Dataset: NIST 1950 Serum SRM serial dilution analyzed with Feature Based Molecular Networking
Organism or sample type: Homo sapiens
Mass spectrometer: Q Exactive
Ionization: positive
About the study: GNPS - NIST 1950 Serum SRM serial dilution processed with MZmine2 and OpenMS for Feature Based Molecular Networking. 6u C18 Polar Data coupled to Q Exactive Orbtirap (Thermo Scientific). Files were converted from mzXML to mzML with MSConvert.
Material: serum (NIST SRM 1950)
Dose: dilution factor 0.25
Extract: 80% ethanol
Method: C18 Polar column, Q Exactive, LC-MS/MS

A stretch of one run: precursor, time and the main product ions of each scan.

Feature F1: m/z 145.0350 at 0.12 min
56.9652|5%
84.9597|100%
97.0075|6%
102.9702|32%
120.9807|22%
121.9660|18%
122.0191|68%

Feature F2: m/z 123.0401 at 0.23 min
56.9652|9%
58.9981|4%
77.0085|6%
79.0180|27%
82.0138|9%
88.0231|26%
100.0242|100%
101.0250|7%
118.0348|45%

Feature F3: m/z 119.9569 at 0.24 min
59.9306|20%
59.9408|19%
60.0766|7%
77.9409|4%
78.9307|37%
84.9597|34%
88.0042|93%
89.0019|20%
96.9411|27%
97.0092|100%
98.0071|19%
100.0244|9%
101.0250|32%
102.0218|78%
102.9703|7%
106.0145|7%
115.9639|22%
116.9720|7%
117.9592|9%
117.9698|12%
119.9573|8%

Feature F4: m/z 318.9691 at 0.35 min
80.9479|100%
82.9450|12%
138.9062|24%
203.0524|96%

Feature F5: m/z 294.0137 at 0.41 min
84.9597|42%
102.9702|12%
243.0035|74%
252.9888|6%
261.0140|100%
270.9978|57%
289.0087|15%

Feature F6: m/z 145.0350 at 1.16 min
56.9652|4%
84.9597|100%
97.0075|6%
102.9702|31%
120.9807|21%
121.9660|14%
122.0191|71%

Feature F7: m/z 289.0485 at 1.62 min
56.9651|9%
67.0726|4%
84.9597|35%
90.9765|23%
192.0331|8%
192.9102|27%
206.0479|6%
210.9214|20%
217.0650|25%
220.9057|15%
235.0758|19%
237.9080|25%
238.9160|17%
243.0442|6%
248.8990|32%
258.7201|5%
261.0543|100%
262.0579|5%
266.9111|28%
279.0652|37%

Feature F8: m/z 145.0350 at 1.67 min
56.9651|4%
84.9597|100%
97.0074|6%
102.9701|32%
120.9806|22%
121.9660|14%
122.0191|70%

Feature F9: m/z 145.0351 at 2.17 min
56.9652|5%
84.9597|100%
97.0076|6%
102.9702|34%
120.9807|22%
121.9661|14%
122.0192|70%

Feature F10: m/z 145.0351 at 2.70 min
56.9652|4%
84.9598|100%
97.0075|6%
102.9702|31%
120.9808|22%
121.9661|13%
122.0192|71%

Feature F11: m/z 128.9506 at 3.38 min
56.9653|4%
70.9420|11%
82.0653|5%
86.0064|100%
88.9525|31%
95.0115|14%
95.0310|5%
97.0076|43%
105.0031|5%
106.9629|11%
111.9683|34%
120.0235|12%
124.9734|8%

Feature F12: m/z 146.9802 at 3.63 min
64.9276|16%
84.9597|19%
88.9525|17%
97.0075|17%
102.9701|8%
105.9536|8%
106.9630|5%
122.0190|14%
123.9643|100%
124.0148|62%
142.0252|8%
146.9810|4%

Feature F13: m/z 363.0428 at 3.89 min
158.0135|6%
158.1211|5%
176.9407|7%
180.0440|7%
198.8852|7%
208.0405|10%
226.0503|11%
235.8283|6%
317.0348|8%
335.0473|33%
353.0596|100%
363.0446|43%

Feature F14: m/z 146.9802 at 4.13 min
64.9275|17%
84.9596|22%
88.9526|12%
97.0073|13%
102.9702|10%
105.9539|4%
122.0191|10%
123.9642|100%
124.0147|57%
142.0257|13%

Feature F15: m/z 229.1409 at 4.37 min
160.0608|6%
229.1408|100%

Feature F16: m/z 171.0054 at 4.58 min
90.9033|5%
99.0032|11%
107.9502|6%
122.0191|59%
125.9608|9%
130.9664|8%
132.0034|16%
148.9770|27%
149.9402|15%
150.0141|100%

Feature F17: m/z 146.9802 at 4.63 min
64.9276|15%
84.9599|21%
88.9524|8%
97.0074|10%
105.9539|10%
122.0188|10%
123.9643|100%
124.0149|56%
142.0251|7%

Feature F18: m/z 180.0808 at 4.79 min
56.9652|100%
97.9913|27%
111.9684|16%
116.0017|33%
116.9720|4%
129.9789|12%
134.0122|9%
180.0807|47%

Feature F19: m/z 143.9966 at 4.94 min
56.9652|15%
62.9293|5%
70.0127|10%
79.0179|100%
84.9597|47%
88.0231|82%
97.0283|4%
102.9701|15%
120.9807|10%
121.9660|36%
122.0191|22%

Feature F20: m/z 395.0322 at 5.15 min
349.0283|4%
355.0460|4%
367.0383|54%
368.0407|4%
370.0240|8%
385.0486|100%
386.0532|11%

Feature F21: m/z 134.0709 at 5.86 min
51.9404|6%
56.9653|5%
69.9264|5%
71.0295|51%
80.0345|25%
84.9596|28%
88.0216|8%
89.0018|10%
90.0007|95%
91.0006|27%
92.9494|8%
98.0071|8%
99.0059|85%
100.0056|48%
107.0492|6%
117.9598|7%
119.9569|31%
120.9647|6%
127.0149|5%
134.0710|100%

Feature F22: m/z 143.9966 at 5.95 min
56.9652|15%
62.9294|4%
70.0127|11%
79.0179|100%
84.9597|20%
88.0231|85%
97.0283|4%
102.9701|7%
120.9807|5%
121.9660|29%
122.0190|12%

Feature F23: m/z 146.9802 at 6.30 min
64.9276|20%
84.9597|5%
105.9537|6%
123.9643|100%
124.0149|17%
146.9803|6%

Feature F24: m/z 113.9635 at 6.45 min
71.0293|100%
72.9373|11%
80.0345|32%
90.0007|6%
90.9476|5%
91.0008|11%
99.0057|7%
100.0058|5%
100.0241|4%

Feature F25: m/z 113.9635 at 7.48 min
71.0294|100%
72.9374|5%
80.0345|31%
90.0007|9%
91.0009|12%
99.0060|8%
100.0057|6%
100.0242|5%

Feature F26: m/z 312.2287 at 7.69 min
84.9596|7%
91.9255|4%
98.9841|100%
155.0466|19%
192.9103|7%
210.9210|6%
211.1083|15%
220.9051|5%
238.1201|4%
248.9009|18%
266.9102|18%
267.1732|4%
271.0627|4%

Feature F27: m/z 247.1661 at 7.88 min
112.1213|5%
124.0868|100%

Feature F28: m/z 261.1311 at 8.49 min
57.0705|5%
58.0659|5%
80.9477|11%
90.9764|59%
174.1286|9%
229.9234|6%
237.9084|10%
251.9860|6%
261.1305|100%

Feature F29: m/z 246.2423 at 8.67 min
98.8633|5%
117.9780|5%
124.0869|100%
128.9506|11%
152.9476|4%
176.9718|35%
194.9828|21%
246.2424|88%

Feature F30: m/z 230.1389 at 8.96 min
82.9448|6%
91.8950|6%
119.9576|10%
120.9649|13%
121.9728|44%
136.9599|7%
148.0868|26%
165.9617|48%
183.9736|9%
184.8890|14%
230.1410|100%

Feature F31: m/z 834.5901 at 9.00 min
71.0731|11%
86.0964|82%
95.0853|4%
146.9816|100%
184.0733|50%
650.5898|21%
651.5296|16%
651.5914|10%
652.5305|4%
774.5726|13%

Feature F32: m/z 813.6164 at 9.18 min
86.0964|12%
124.9997|5%
184.0731|100%
185.0767|10%

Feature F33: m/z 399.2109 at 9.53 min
57.0703|42%
94.9703|5%
184.0736|10%
281.3528|5%
281.7657|4%
289.2609|6%
399.2107|100%

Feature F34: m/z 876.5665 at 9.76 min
86.0964|63%
86.9862|6%
103.1367|6%
146.9816|100%
172.1570|7%
184.0735|75%
329.1249|8%
453.8712|8%
468.0029|7%
573.8683|7%
749.5030|10%

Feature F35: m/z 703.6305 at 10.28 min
86.0965|5%
91.9293|4%
105.0697|4%
121.9314|4%
179.7962|4%
184.0732|100%
185.0771|9%
385.3280|6%
402.3546|4%
417.9669|4%
448.0132|5%
506.8907|5%
520.7859|4%
703.6320|77%

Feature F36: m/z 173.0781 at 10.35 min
69.0482|6%
74.8779|6%
100.1121|13%
120.1143|7%
173.0791|100%

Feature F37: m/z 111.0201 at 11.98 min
70.0654|100%
88.0042|93%
97.0095|96%
98.0073|23%

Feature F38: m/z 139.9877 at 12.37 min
57.9353|15%
116.9718|100%
139.9877|8%

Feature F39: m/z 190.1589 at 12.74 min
51.9028|1%
74.0880|2%
84.9133|2%
108.9038|4%
109.0759|3%
123.0921|3%
132.0803|3%
148.0867|4%
148.1116|2%
148.9428|2%
149.0706|4%
149.0820|4%
149.1067|3%
173.0814|3%
173.1066|4%
190.1586|100%

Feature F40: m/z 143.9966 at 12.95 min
56.9652|13%
70.0127|13%
79.0179|100%
84.9596|5%
88.0231|60%
121.9659|12%

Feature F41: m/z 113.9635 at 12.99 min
71.0293|100%
72.9373|6%
80.0345|33%
90.9477|4%
91.0010|11%
100.0243|5%

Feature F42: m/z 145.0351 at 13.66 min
84.9597|100%
97.0074|5%
102.9702|32%
120.9807|24%
121.9660|8%
122.0191|60%

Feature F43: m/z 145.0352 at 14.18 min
56.9652|5%
62.9294|5%
84.9598|100%
97.0076|7%
102.9702|32%
120.9808|23%
121.9661|30%
122.0192|78%
